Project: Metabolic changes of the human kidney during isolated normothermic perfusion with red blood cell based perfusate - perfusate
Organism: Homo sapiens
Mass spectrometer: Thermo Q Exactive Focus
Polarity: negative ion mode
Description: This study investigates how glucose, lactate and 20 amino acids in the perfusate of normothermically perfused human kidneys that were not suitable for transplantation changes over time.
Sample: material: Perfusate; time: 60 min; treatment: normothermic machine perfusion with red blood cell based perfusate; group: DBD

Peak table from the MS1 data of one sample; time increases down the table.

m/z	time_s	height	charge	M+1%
202.072	647	1.4e5	-	-
202.035	647	1.3e5	-	-
240.000	647	1.2e5	-	-
168.981	647	1.0e5	-	-
218.067	647	9.9e4	-	-
205.071	647	8.0e4	-	-
189.040	647	7.7e4	-	-
247.039	647	5.7e4	-	-
267.011	647	4.4e4	-	-
432.147	647	3.8e4	-	-
204.051	647	3.5e4	-	-
201.071	647	3.2e4	-	-
461.077	647	2.2e5	1	20
460.080	647	5.8e4	-	-
221.077	647	3.7e4	-	-
112.040	648	5.9e4	-	-
138.970	648	1.3e5	-	-
238.941	648	1.0e5	-	-
551.090	648	7.8e4	1	29
294.976	648	3.1e4	-	-
207.014	649	1.8e5	-	-
127.051	649	1.6e5	-	-
146.065	649	1.5e5	-	-
161.009	649	8.9e4	-	-
420.099	649	7.0e4	-	-
160.025	649	6.0e4	-	-
147.068	649	4.9e4	-	-
182.996	649	1.4e5	-	-
119.000	649	4.7e4	-	-
481.083	649	4.1e4	-	-
453.101	650	1.4e5	1	22
119.070	650	4.8e4	-	-
189.004	650	3.3e4	-	-
738.196	650	3.0e4	-	-
561.147	650	2.4e5	1	23
385.095	650	1.1e5	1	18
553.161	650	9.4e4	1	23
497.127	650	9.0e4	1	18
560.151	650	6.5e4	-	-
113.035	650	4.8e4	-	-
543.105	650	4.2e4	-	-
125.900	650	3.2e4	-	-
176.019	650	5.2e4	-	-
357.287	650	4.9e4	-	-
186.038	650	3.2e4	-	-
725.203	651	7.0e4	-	-
107.045	651	5.1e4	-	-
122.032	651	3.8e4	-	-
931.266	651	3.0e4	-	-
531.011	651	9.0e4	-	-
533.009	651	8.5e4	-	-
391.120	651	6.8e4	1	24
401.129	651	6.4e4	1	25
455.035	651	3.3e4	-	-
737.193	651	1.0e5	-	-
487.061	651	3.6e4	-	-
148.052	652	1.4e5	-	-
119.069	652	5.3e4	-	-
106.042	652	4.6e4	-	-
114.019	652	4.3e4	-	-
122.032	652	3.1e4	-	-
130.022	653	1.8e5	-	-
379.085	653	1.5e5	-	-
645.190	653	1.2e5	1	40
147.021	653	6.0e4	-	-
91.031	653	3.9e4	-	-
75.009	653	3.8e4	-	-
472.051	653	3.2e4	-	-
722.201	654	1.8e5	-	-
533.067	654	6.1e4	-	-
717.217	654	1.1e5	-	-
175.013	654	1.0e5	-	-
220.119	655	1.3e5	1	12
96.960	655	1.2e5	-	-
106.042	655	3.7e4	-	-
158.009	655	4.2e4	-	-
146.082	655	3.3e4	-	-
159.077	656	2.0e5	-	-
356.923	656	7.3e4	-	-
369.982	657	1.4e5	-	-
471.048	657	1.9e5	-	-
112.937	657	1.5e5	-	-
635.085	657	1.1e5	1	56
697.007	657	7.8e4	-	-
357.288	657	5.2e4	-	-
993.187	657	4.1e4	1	45
405.101	657	2.3e5	1	15
132.030	658	1.7e5	-	-
125.900	658	3.5e4	-	-
96.986	658	3.1e4	-	-
705.111	658	2.0e5	-	-
368.984	658	1.1e5	-	-
696.009	658	6.8e4	-	-
316.540	658	5.0e4	-	-
187.061	658	4.6e4	-	-
708.112	658	4.1e4	1	40
174.994	659	1.1e5	-	-
698.006	659	4.2e4	-	-
357.994	659	4.1e4	-	-
173.499	659	1.3e5	-	-
317.039	659	5.3e4	-	-
196.885	659	4.6e4	-	-
138.074	659	4.4e4	-	-
370.979	659	4.4e4	-	-
293.018	660	5.8e4	-	-
179.073	660	4.1e4	-	-
228.049	660	4.0e4	-	-
91.031	660	3.9e4	-	-
147.043	660	3.7e4	-	-
130.042	660	3.0e4	-	-
133.014	660	2.7e5	-	-
149.056	660	2.3e5	-	-
112.098	660	7.1e4	-	-
357.278	660	4.1e4	-	-
204.051	660	3.2e4	-	-
125.900	660	3.2e4	-	-
495.055	660	3.0e4	-	-
174.497	661	7.0e4	-	-
317.539	661	3.2e4	-	-
159.095	661	6.7e4	-	-
96.957	661	6.0e4	-	-
494.055	661	5.1e4	-	-
102.056	661	5.0e4	-	-
305.098	661	4.8e4	-	-
175.994	661	3.3e4	-	-
287.081	661	1.9e5	-	-
433.131	661	1.0e5	-	-
139.080	661	9.4e4	-	-
344.005	661	8.0e4	-	-
444.176	661	7.4e4	-	-
190.035	661	5.0e4	-	-
695.010	661	3.3e4	-	-
155.081	661	3.3e4	-	-
371.119	661	3.1e4	-	-
156.087	662	1.5e5	-	-
155.078	662	1.4e5	-	-
168.027	662	5.2e4	-	-
239.094	662	3.3e4	-	-
188.056	662	1.3e5	1	14
634.087	662	8.2e4	-	-
445.968	662	5.2e4	-	-
405.027	662	3.4e4	-	-
505.100	662	3.3e4	-	-
148.991	662	1.6e5	-	-
353.996	662	1.4e5	-	-
446.965	662	3.2e4	-	-
125.900	662	3.2e4	-	-
119.001	663	5.3e4	-	-
122.032	663	4.0e4	-	-
124.040	663	5.9e4	-	-
96.986	663	3.1e4	-	-
357.282	664	3.9e4	-	-
261.073	664	3.1e4	-	-
174.040	664	1.7e5	-	-
391.045	664	1.3e5	-	-
678.037	664	4.2e4	1	64
662.060	664	3.2e4	-	-
201.025	664	1.6e5	-	-
600.137	664	6.9e4	1	36
444.970	664	6.6e4	-	-
649.193	664	5.7e4	-	-
677.038	664	5.1e4	-	-
661.061	664	3.5e4	-	-
391.055	665	8.9e4	-	-
671.162	665	8.3e4	1	40
174.937	665	2.0e5	-	-
140.986	665	4.5e4	-	-
118.942	665	3.7e4	-	-
338.016	665	3.1e4	-	-
98.956	666	2.0e5	-	-
115.040	666	1.9e5	-	-
335.034	666	6.9e4	-	-
194.927	666	1.3e5	-	-
411.019	666	1.1e5	1	19
476.083	666	6.9e4	-	-
393.661	666	5.3e4	2	53
282.961	666	4.5e4	-	-
274.824	666	6.2e4	-	-
136.991	666	4.7e4	-	-
74.033	666	4.3e4	-	-
288.083	666	3.8e4	-	-
349.098	667	7.8e4	-	-
299.565	667	6.1e4	-	-
583.173	667	5.3e4	-	-
97.959	667	3.4e4	-	-
643.088	667	5.8e4	1	41
487.128	667	5.6e4	-	-
311.168	667	3.7e4	-	-
147.030	668	1.7e5	-	-
291.218	668	5.5e4	-	-
178.963	668	4.3e4	-	-
272.924	668	3.4e4	-	-
321.041	668	8.1e4	-	-
140.986	668	4.0e4	-	-
387.080	669	5.9e4	-	-
428.000	669	5.0e4	-	-
91.031	669	3.6e4	-	-
688.142	669	5.8e4	-	-
96.986	669	4.0e4	-	-
291.214	669	6.1e4	-	-
646.256	669	6.1e4	-	-
431.107	669	3.0e4	-	-
161.045	670	2.1e5	-	-
487.062	671	3.4e4	-	-
421.041	671	2.8e5	1	14
159.066	671	9.4e4	-	-
140.986	671	4.2e4	-	-
504.993	672	6.3e4	-	-
203.103	672	3.9e4	-	-
114.019	672	3.2e4	-	-
307.554	672	2.3e5	-	-
164.510	672	9.5e4	-	-
111.000	672	5.7e4	-	-
311.018	672	5.6e4	-	-
122.032	672	4.1e4	-	-
366.985	672	3.2e4	-	-
329.531	672	2.6e5	-	-
659.066	672	2.5e5	-	-
687.139	672	2.1e5	-	-
343.066	672	1.0e5	-	-
423.038	672	1.0e5	-	-
721.065	672	7.4e4	-	-
618.112	672	4.7e4	-	-
169.976	672	3.6e4	-	-
168.006	672	3.3e4	-	-
340.020	672	3.1e4	-	-
244.001	672	3.1e4	-	-
946.143	672	3.0e4	-	-
174.992	672	3.0e4	-	-
494.048	673	8.4e4	2	42
337.019	673	5.4e4	-	-
332.027	673	5.1e4	-	-
159.114	673	4.8e4	-	-
88.040	673	9.8e4	-	-
425.016	673	6.6e4	-	-
393.043	673	3.4e4	-	-
369.060	673	3.1e4	-	-
472.572	673	6.5e4	2	35
308.054	673	6.4e4	-	-
660.069	673	5.3e4	-	-
332.038	673	5.0e4	-	-
131.035	674	1.7e5	-	-
331.025	674	1.6e5	-	-
247.093	674	1.3e5	-	-
273.073	674	8.8e4	-	-
165.009	674	8.8e4	-	-
92.974	674	4.6e4	-	-
187.072	674	4.1e4	-	-
638.095	674	3.2e4	-	-
98.967	675	5.3e4	-	-
212.005	675	3.3e4	-	-
160.061	675	7.0e4	-	-
291.217	675	5.8e4	-	-
186.985	675	3.5e4	-	-
96.986	675	3.1e4	-	-
130.948	675	1.5e5	-	-
119.069	675	5.5e4	-	-
615.173	675	3.3e4	-	-
125.900	675	3.1e4	-	-
386.039	676	8.8e4	-	-
91.031	676	3.1e4	-	-
166.014	677	3.2e4	-	-
417.098	677	3.6e4	-	-
271.065	677	5.0e4	-	-
125.900	677	4.8e4	-	-
833.194	677	3.8e4	-	-
580.162	677	3.3e4	-	-
228.876	678	4.8e4	-	-
96.986	678	3.2e4	-	-
140.917	678	8.7e4	-	-
125.899	680	3.1e4	-	-
461.980	680	1.9e5	1	15
418.030	680	1.6e5	-	-
187.024	680	4.3e4	-	-
228.004	680	3.7e4	-	-
244.961	680	3.1e4	-	-
416.095	681	2.3e5	2	34
171.006	681	2.0e5	-	-
555.153	681	6.1e4	-	-
175.036	681	5.2e4	-	-
420.027	681	4.9e4	-	-
646.184	681	4.1e4	-	-
122.032	681	3.5e4	-	-
167.011	681	3.0e4	-	-
229.012	681	6.7e4	-	-
126.056	681	6.3e4	-	-
122.907	681	5.9e4	-	-
142.979	681	4.0e4	-	-
91.031	681	3.6e4	-	-
180.066	681	3.1e4	-	-
96.986	681	3.0e4	-	-
226.072	682	4.0e4	-	-
163.024	682	2.5e5	1	7
388.999	682	5.9e4	-	-
221.066	682	5.5e4	-	-
792.239	682	4.6e4	-	-
506.169	682	3.0e4	-	-
122.024	682	3.5e4	-	-
679.122	682	3.5e4	-	-
125.024	682	3.1e4	-	-
154.062	683	2.8e5	-	-
862.270	683	6.0e4	1	39
1007.320	683	5.3e4	1	42
505.166	683	1.8e5	-	-
790.243	683	1.4e5	-	-
348.103	683	1.4e5	-	-
76.970	683	4.6e4	-	-
585.164	683	4.4e4	-	-
229.001	683	3.2e4	-	-
91.031	684	3.1e4	-	-
99.006	685	2.9e5	-	-
861.266	685	1.7e5	-	-
566.157	685	8.8e4	1	27
549.166	685	8.1e4	1	27
159.077	685	5.6e4	-	-
190.035	685	1.6e5	-	-
791.246	685	5.4e4	-	-
539.138	685	4.9e4	-	-
331.114	685	4.8e4	-	-
525.143	685	4.6e4	-	-
316.116	685	1.3e5	-	-
167.057	685	1.1e5	-	-
157.005	685	6.7e4	-	-
270.003	685	4.1e4	-	-
96.986	685	3.6e4	-	-
156.005	686	1.1e5	-	-
96.976	686	9.6e4	-	-
110.985	686	8.1e4	-	-
551.090	686	3.2e4	-	-
159.077	686	4.9e4	-	-
303.083	686	3.1e4	-	-
149.009	686	2.6e5	-	-
214.048	686	7.5e4	-	-
371.082	686	5.8e4	-	-
304.067	686	3.8e4	-	-
98.972	687	1.7e5	-	-
458.070	687	4.3e4	-	-
125.900	687	3.9e4	-	-
147.946	688	3.5e4	-	-
95.980	688	8.7e4	-	-
373.065	688	5.5e4	-	-
602.141	688	6.9e4	-	-
210.991	688	5.2e4	-	-
225.008	688	4.2e4	-	-
196.976	689	2.7e5	-	-
245.015	689	4.5e4	-	-
390.063	689	3.5e4	-	-
158.993	689	1.3e5	-	-
100.985	689	5.7e4	-	-
427.007	689	3.1e4	-	-
159.077	689	4.9e4	-	-
96.986	689	3.6e4	-	-
271.093	690	1.5e5	1	15
386.049	690	1.5e5	-	-
311.085	690	6.2e4	-	-
189.088	690	5.2e4	-	-
439.085	690	4.9e4	-	-
168.990	690	4.9e4	-	-
389.060	690	2.7e5	-	-
723.198	690	7.9e4	1	33
156.001	691	2.4e5	-	-
290.088	691	2.1e5	-	-
168.050	691	9.9e4	-	-
272.825	691	5.9e4	-	-
576.189	691	3.9e4	-	-
125.900	691	3.2e4	-	-
157.087	691	6.3e4	-	-
159.077	691	4.4e4	-	-
306.082	691	4.2e4	-	-
232.998	691	4.0e4	-	-
175.024	692	1.0e5	-	-
195.905	692	8.6e4	-	-
210.028	692	5.9e4	-	-
210.910	692	3.2e4	-	-
142.996	692	6.5e4	-	-
291.108	692	5.7e4	-	-
315.041	693	7.2e4	-	-
272.876	693	4.2e4	-	-
252.924	693	3.1e4	-	-
176.064	693	5.2e4	-	-
446.014	693	3.0e4	-	-
254.913	693	2.3e5	-	-
274.872	693	1.9e5	-	-
292.923	693	1.0e5	-	-
216.928	693	9.3e4	-	-
167.983	693	7.6e4	-	-
246.950	693	7.2e4	-	-
368.040	693	6.7e4	-	-
270.877	693	4.5e4	-	-
314.880	693	3.7e4	-	-
463.065	693	3.6e4	-	-
364.055	693	3.6e4	-	-
233.030	693	3.5e4	-	-
203.019	693	3.4e4	-	-
204.015	693	3.4e4	-	-
464.021	693	3.2e4	-	-
197.895	694	1.8e5	1	13
162.041	694	7.6e4	-	-
159.965	694	3.5e4	-	-
275.872	694	3.4e4	-	-
